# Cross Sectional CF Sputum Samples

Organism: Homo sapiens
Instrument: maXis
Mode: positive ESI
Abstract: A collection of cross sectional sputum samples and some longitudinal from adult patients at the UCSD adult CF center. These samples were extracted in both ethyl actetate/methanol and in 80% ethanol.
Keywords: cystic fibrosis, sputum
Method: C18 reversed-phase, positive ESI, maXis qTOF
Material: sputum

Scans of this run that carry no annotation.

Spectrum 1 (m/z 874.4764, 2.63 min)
* 155.080 | 100
* 228.105 | 107
* 252.178 | 96
* 349.186 | 191
* 372.249 | 115
* 380.228 | 145
* 437.197 | 107
* 456.713 | 162
* 623.356 | 171
* 628.251 | 106
* 715.572 | 103
* 720.405 | 146
* 829.279 | 107
* 874.473 | 999

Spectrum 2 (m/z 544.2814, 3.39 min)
* 101.069 | 205
* 120.081 | 188
* 147.063 | 227
* 159.088 | 328
* 183.148 | 307
* 188.070 | 999
* 205.097 | 607
* 206.100 | 260
* 310.833 | 240
* 318.174 | 205
* 328.218 | 187
* 405.870 | 199
* 415.227 | 263
* 530.772 | 166

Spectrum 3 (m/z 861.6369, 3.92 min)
* 115.084 | 262
* 229.153 | 444
* 244.127 | 999
* 293.120 | 227
* 367.149 | 220
* 419.222 | 282
* 671.230 | 234
* 815.494 | 314
* 827.877 | 234
* 858.935 | 238
* 859.376 | 248
* 859.459 | 224
* 859.914 | 217
* 861.633 | 513

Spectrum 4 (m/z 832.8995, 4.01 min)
* 116.071 | 370
* 136.082 | 112
* 229.155 | 999
* 230.158 | 272
* 244.129 | 122
* 309.188 | 108
* 366.146 | 104
* 391.289 | 107
* 438.233 | 130
* 514.778 | 172
* 566.281 | 103
* 583.306 | 231
* 623.010 | 97
* 730.404 | 97

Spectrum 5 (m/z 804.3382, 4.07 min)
* 84.084 | 81
* 201.122 | 86
* 229.154 | 999
* 230.156 | 213
* 231.154 | 133
* 279.133 | 409
* 415.733 | 93
* 418.721 | 86
* 504.243 | 120
* 560.237 | 112
* 690.259 | 81
* 699.270 | 94
* 700.245 | 86
* 798.319 | 97

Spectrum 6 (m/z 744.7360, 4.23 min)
* 86.098 | 192
* 140.067 | 195
* 182.085 | 206
* 187.108 | 999
* 288.155 | 401
* 314.185 | 198
* 329.191 | 198
* 388.098 | 245
* 463.070 | 203
* 473.193 | 217
* 501.164 | 209
* 502.176 | 217
* 596.859 | 192
* 654.352 | 200

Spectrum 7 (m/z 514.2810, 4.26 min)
* 86.097 | 999
* 113.118 | 435
* 128.107 | 424
* 130.090 | 452
* 177.103 | 396
* 201.120 | 491
* 203.101 | 670
* 229.161 | 435
* 254.164 | 954
* 302.162 | 754
* 312.155 | 508
* 373.237 | 759
* 384.204 | 524
* 419.231 | 424

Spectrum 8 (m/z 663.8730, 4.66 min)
* 101.106 | 145
* 102.054 | 135
* 145.835 | 124
* 185.063 | 169
* 201.123 | 213
* 212.107 | 181
* 219.133 | 999
* 258.105 | 249
* 260.095 | 156
* 294.148 | 177
* 343.997 | 126
* 486.063 | 148
* 502.289 | 143
* 525.186 | 135

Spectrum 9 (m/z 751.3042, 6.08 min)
* 129.117 | 83
* 164.928 | 83
* 216.099 | 97
* 285.153 | 91
* 337.100 | 96
* 356.253 | 98
* 357.203 | 85
* 431.208 | 85
* 437.192 | 999
* 438.194 | 360
* 439.199 | 119
* 451.043 | 83
* 493.917 | 83
* 623.869 | 90

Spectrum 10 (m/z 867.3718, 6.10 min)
* 159.075 | 31
* 284.124 | 33
* 307.024 | 30
* 356.144 | 29
* 437.187 | 111
* 438.199 | 28
* 453.167 | 999
* 454.170 | 316
* 455.173 | 67
* 456.172 | 36
* 458.789 | 29
* 541.316 | 30
* 584.059 | 28
* 596.801 | 28

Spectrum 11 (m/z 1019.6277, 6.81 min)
* 104.107 | 48
* 184.073 | 102
* 459.254 | 25
* 496.062 | 28
* 496.338 | 999
* 497.340 | 293
* 497.443 | 25
* 498.345 | 86
* 518.318 | 72
* 522.358 | 151
* 523.358 | 45
* 524.367 | 28
* 544.336 | 42
* 1017.680 | 57

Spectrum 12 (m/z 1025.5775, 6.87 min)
* 104.107 | 289
* 485.264 | 214
* 496.334 | 212
* 502.289 | 999
* 503.291 | 507
* 522.353 | 278
* 544.337 | 792
* 545.340 | 366
* 546.276 | 815
* 546.350 | 205
* 547.261 | 242
* 547.293 | 248
* 547.356 | 218
* 590.229 | 195

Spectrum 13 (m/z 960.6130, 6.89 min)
* 339.288 | 340
* 419.255 | 98
* 438.301 | 95
* 462.295 | 156
* 480.307 | 999
* 481.305 | 404
* 482.252 | 128
* 518.323 | 145
* 522.353 | 214
* 523.363 | 75
* 524.279 | 144
* 705.298 | 66
* 725.556 | 71
* 958.154 | 66

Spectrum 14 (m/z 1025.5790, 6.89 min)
* 104.109 | 162
* 146.982 | 150
* 154.037 | 144
* 497.345 | 176
* 502.291 | 375
* 503.286 | 127
* 506.285 | 137
* 518.320 | 180
* 522.369 | 152
* 543.970 | 127
* 544.335 | 999
* 545.340 | 453
* 546.284 | 236
* 546.349 | 187

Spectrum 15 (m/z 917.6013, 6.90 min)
* 104.107 | 180
* 115.089 | 180
* 251.144 | 191
* 339.287 | 310
* 340.289 | 281
* 420.281 | 191
* 438.292 | 512
* 462.304 | 236
* 480.304 | 999
* 481.309 | 318
* 485.255 | 335
* 544.332 | 279
* 545.327 | 298
* 545.803 | 217

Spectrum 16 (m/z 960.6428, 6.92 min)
* 184.074 | 85
* 184.099 | 49
* 480.309 | 45
* 482.354 | 68
* 482.412 | 48
* 485.271 | 79
* 504.343 | 54
* 519.334 | 48
* 522.354 | 999
* 522.438 | 59
* 523.357 | 321
* 524.355 | 109
* 544.333 | 129
* 545.335 | 70

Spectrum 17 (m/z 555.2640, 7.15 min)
* 61.923 | 142
* 142.950 | 119
* 146.980 | 125
* 151.045 | 167
* 184.071 | 245
* 198.974 | 796
* 255.002 | 133
* 255.917 | 163
* 412.465 | 131
* 419.170 | 119
* 463.216 | 999
* 464.221 | 385
* 473.342 | 169
* 555.264 | 654

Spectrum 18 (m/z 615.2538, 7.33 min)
* 135.006 | 77
* 140.008 | 87
* 226.119 | 72
* 264.271 | 77
* 334.249 | 81
* 336.018 | 69
* 337.103 | 999
* 338.110 | 157
* 338.299 | 78
* 339.107 | 81
* 340.107 | 80
* 341.308 | 111
* 487.343 | 77
* 521.148 | 80

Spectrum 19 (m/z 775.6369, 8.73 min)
* 128.943 | 88
* 132.993 | 71
* 184.074 | 999
* 185.074 | 110
* 185.107 | 143
* 540.836 | 73
* 591.544 | 93
* 599.553 | 73
* 633.594 | 80
* 771.593 | 196
* 772.548 | 85
* 772.616 | 134
* 773.628 | 84
* 775.635 | 212

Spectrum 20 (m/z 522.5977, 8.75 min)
* 134.019 | 86
* 259.146 | 76
* 271.314 | 90
* 276.172 | 96
* 308.280 | 113
* 333.282 | 109
* 337.273 | 96
* 348.362 | 88
* 351.229 | 82
* 353.277 | 121
* 379.153 | 140
* 466.271 | 92
* 480.256 | 127
* 522.593 | 999

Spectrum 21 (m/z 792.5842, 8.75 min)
* 125.006 | 79
* 184.073 | 999
* 185.074 | 158
* 195.003 | 95
* 337.275 | 95
* 603.522 | 77
* 605.549 | 368
* 606.556 | 183
* 607.560 | 114
* 731.500 | 68
* 733.510 | 87
* 734.510 | 92
* 788.622 | 70
* 792.584 | 75

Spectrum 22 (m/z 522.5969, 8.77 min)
* 97.101 | 140
* 125.086 | 122
* 135.005 | 124
* 147.115 | 124
* 184.074 | 110
* 185.080 | 128
* 194.999 | 146
* 270.275 | 133
* 271.311 | 117
* 339.313 | 133
* 357.027 | 115
* 363.183 | 108
* 519.598 | 115
* 522.597 | 999

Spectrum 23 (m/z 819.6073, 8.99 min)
* 146.987 | 148
* 174.804 | 107
* 184.073 | 999
* 185.073 | 187
* 185.105 | 105
* 306.047 | 107
* 481.259 | 118
* 754.534 | 138
* 757.522 | 168
* 759.550 | 195
* 760.528 | 176
* 763.567 | 106
* 816.583 | 152
* 819.606 | 118

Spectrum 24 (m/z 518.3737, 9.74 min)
* 170.128 | 158
* 176.062 | 155
* 180.116 | 163
* 184.904 | 168
* 221.090 | 155
* 276.251 | 153
* 305.126 | 518
* 325.196 | 153
* 361.187 | 999
* 361.246 | 158
* 417.256 | 671
* 418.256 | 271
* 473.317 | 183
* 516.262 | 217

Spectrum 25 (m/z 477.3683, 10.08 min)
* 132.990 | 855
* 135.006 | 868
* 158.963 | 999
* 163.108 | 592
* 175.038 | 789
* 176.992 | 697
* 184.898 | 565
* 197.092 | 605
* 207.144 | 762
* 215.043 | 933
* 256.298 | 789
* 335.905 | 644
* 338.146 | 579
* 434.985 | 828

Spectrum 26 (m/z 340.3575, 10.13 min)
* 88.075 | 179
* 95.088 | 97
* 123.049 | 99
* 130.129 | 80
* 150.062 | 106
* 155.063 | 67
* 175.104 | 85
* 193.036 | 103
* 203.153 | 74
* 220.107 | 103
* 296.153 | 110
* 297.147 | 133
* 303.327 | 80
* 340.357 | 999

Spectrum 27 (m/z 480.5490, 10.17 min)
* 118.977 | 99
* 123.122 | 71
* 137.058 | 77
* 147.077 | 73
* 155.088 | 90
* 180.127 | 73
* 184.885 | 74
* 187.095 | 68
* 246.080 | 79
* 256.300 | 89
* 278.202 | 73
* 338.110 | 73
* 413.274 | 95
* 480.549 | 999

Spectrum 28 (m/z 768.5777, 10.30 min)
* 120.965 | 92
* 141.934 | 83
* 164.009 | 109
* 184.073 | 999
* 185.077 | 205
* 194.999 | 120
* 218.913 | 93
* 226.950 | 139
* 583.516 | 82
* 605.541 | 103
* 627.527 | 146
* 707.496 | 88
* 709.509 | 188
* 709.572 | 89

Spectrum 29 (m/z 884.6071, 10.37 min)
* 115.083 | 84
* 155.180 | 97
* 216.951 | 84
* 225.230 | 87
* 226.950 | 80
* 283.022 | 111
* 305.977 | 172
* 337.105 | 98
* 427.826 | 84
* 574.491 | 81
* 657.841 | 87
* 767.968 | 80
* 794.470 | 83
* 884.604 | 999

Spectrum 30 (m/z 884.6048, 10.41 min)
* 117.096 | 27
* 164.921 | 29
* 184.070 | 24
* 203.183 | 23
* 221.827 | 26
* 272.150 | 27
* 285.852 | 23
* 296.151 | 24
* 545.158 | 23
* 645.751 | 23
* 678.476 | 24
* 761.541 | 26
* 814.570 | 31
* 884.606 | 999
